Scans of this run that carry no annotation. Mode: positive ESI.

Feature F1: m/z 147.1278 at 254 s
**high** 111.101	116.004	120.105	121.968	125.062	129.111	132.062	133.958	142.120
**mid** 120.079	131.117	138.116

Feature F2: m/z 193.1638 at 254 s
**high** 107.082	111.078	135.113	147.116	175.148
**mid** 90.888	91.055	119.082	123.083	133.098	135.049	137.094	146.998	149.090	149.124	165.158	168.980	173.002

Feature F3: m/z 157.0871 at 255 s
**high** 115.039	115.076	116.977	134.068	134.103	141.001	155.095

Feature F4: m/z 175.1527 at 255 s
**high** 115.982	117.093	119.087	130.999	132.078	133.100	155.053	158.005	158.116	158.967	172.066	173.078	175.150
**mid** 133.010	133.157

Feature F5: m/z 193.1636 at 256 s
**high** 105.068	111.079	123.118	136.052	147.117	165.160	175.149	176.152
**mid** 95.082	109.104	109.991	121.066	123.078	133.100	139.977	148.120	169.943	174.992

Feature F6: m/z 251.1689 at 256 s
**high** 135.074	171.045	191.028	191.144	207.097	210.906	212.969

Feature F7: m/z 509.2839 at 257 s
**high** 299.111	302.125
**mid** 207.929	233.166	235.087	257.097	287.200	298.113	300.122	313.202	346.138	397.125	423.092	423.157	446.099	471.205
**low** 336.054

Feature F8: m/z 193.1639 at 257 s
**high** 175.148
**mid** 95.082	105.067	109.098	119.083	133.101	135.116	165.165	176.151
**low** 91.057	93.067	109.010	110.108	120.085	134.103	172.064	174.923	189.092

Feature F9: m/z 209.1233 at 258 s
**high** 103.052	104.901	112.926	123.043	125.060	136.931	144.957	167.107	170.011	174.989	175.145	191.174	193.155	207.102
**mid** 167.014

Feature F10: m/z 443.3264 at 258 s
**high** 233.151
**mid** 124.926	134.998	211.965	234.156	235.161	274.928	309.127	310.946	340.155	364.086	403.998	404.202	404.794	411.100	425.711	434.111
**low** 235.823

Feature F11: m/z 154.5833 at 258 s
**high** 105.072	113.962	115.033	116.062	124.087

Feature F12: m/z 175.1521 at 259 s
**high** 105.067	116.030	118.073	119.084	123.043	128.016	131.001	133.098	134.101	135.146	145.063	147.115	153.967	156.102	158.116	159.975	173.052	173.077

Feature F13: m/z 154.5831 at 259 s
**high** 113.958	135.116	137.960	146.078	153.067
**mid** 143.066

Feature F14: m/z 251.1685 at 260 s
**high** 139.074	177.005	191.964	193.121	197.124	199.140	209.049	212.132	219.148	221.140	232.182	233.149	235.136	235.157	249.155
**mid** 235.099

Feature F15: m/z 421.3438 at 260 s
**high** 193.158
**mid** 95.084	119.087	123.111	166.173	175.147	176.151	209.086	211.068	211.173	233.149	234.154	341.981	357.212	363.065	363.110	383.266	402.068

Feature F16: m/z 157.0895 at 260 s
**high** 97.964	105.066	137.861	138.034

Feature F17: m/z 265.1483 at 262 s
**high** 105.070	124.118	144.084	157.096	175.144	185.985	193.190	210.072	231.141	249.142	254.113
**mid** 207.974

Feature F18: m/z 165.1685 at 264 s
**high** 95.086	109.100	116.055	120.050	123.118	125.061	126.051	132.053	134.066	137.058	137.067	142.054	146.079	150.136	155.087	156.035
**mid** 133.003	133.045

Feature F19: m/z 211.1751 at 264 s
**high** 175.148	193.002	205.115
**mid** 121.090	133.102	152.946	153.074	158.040	159.964	162.078	176.154	190.039	193.151	193.174	195.130

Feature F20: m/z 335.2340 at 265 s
**high** 230.142
**mid** 125.061	143.075	144.074	153.074	163.047	181.049	197.129	202.133	212.136	221.138	231.114	231.143	233.147	247.098	265.141	295.119	317.176

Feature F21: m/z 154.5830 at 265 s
**high** 101.938	105.000	113.966	125.060	126.938	131.975	134.063	135.042	137.075	143.071	146.073
**mid** 141.022

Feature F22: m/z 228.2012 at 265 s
**high** 175.147	176.149	193.157	212.129	221.140
**mid** 105.070	107.084	110.059	119.085	123.080	131.085	133.097	135.121	163.040	173.143	175.173	193.190	194.167

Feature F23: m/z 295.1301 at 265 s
**high** 78.894	109.108	157.051	160.132	161.133	177.008	203.090	212.133	233.146	234.148	235.157	239.242	251.165	257.151	267.131	277.111	280.165	293.242

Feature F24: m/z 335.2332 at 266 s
**high** 212.130	221.136	230.141
**mid** 108.993	125.046	125.061	153.073	180.108	192.988	197.129	220.118	231.149	232.137	249.111	250.107	252.163	275.122	332.978

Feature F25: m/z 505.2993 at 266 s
**high** 295.121	296.117	299.108
**mid** 159.997	167.001	168.976	238.962	269.083	269.161	271.074	277.108	295.083	298.153	314.132	324.081	373.181	485.284	502.200

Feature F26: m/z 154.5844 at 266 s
**high** 97.987	113.069	119.058	119.080	121.101	134.065	146.076
**mid** 138.088

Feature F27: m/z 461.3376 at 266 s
**high** 233.152	251.161
**mid** 132.075	143.068	163.039	234.153	235.159	236.046	248.144	251.121	252.166	253.172	259.127	335.134	339.656	354.067	421.243	459.276

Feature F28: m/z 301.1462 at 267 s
**high** 299.111
**mid** 233.150	243.101
**low** 90.975	135.111	168.966	175.144	211.060	225.037	225.070	226.080	229.064	235.160	253.064	271.078	273.080	283.058	299.158

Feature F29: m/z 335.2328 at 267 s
**high** 230.141
**mid** 125.062	137.026	143.073	153.073	206.127	212.124	221.136	230.168	232.138	233.147	247.098	249.123	251.159	267.132	279.130	295.119	296.122

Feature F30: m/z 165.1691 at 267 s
**high** 87.031	95.081	98.986	100.042	108.993	109.099	116.056	124.970	125.989	129.063	134.033	134.064	135.070	137.070	143.070	146.078	147.075	155.079

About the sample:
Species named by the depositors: Homo sapiens
Acquired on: maXis
Title: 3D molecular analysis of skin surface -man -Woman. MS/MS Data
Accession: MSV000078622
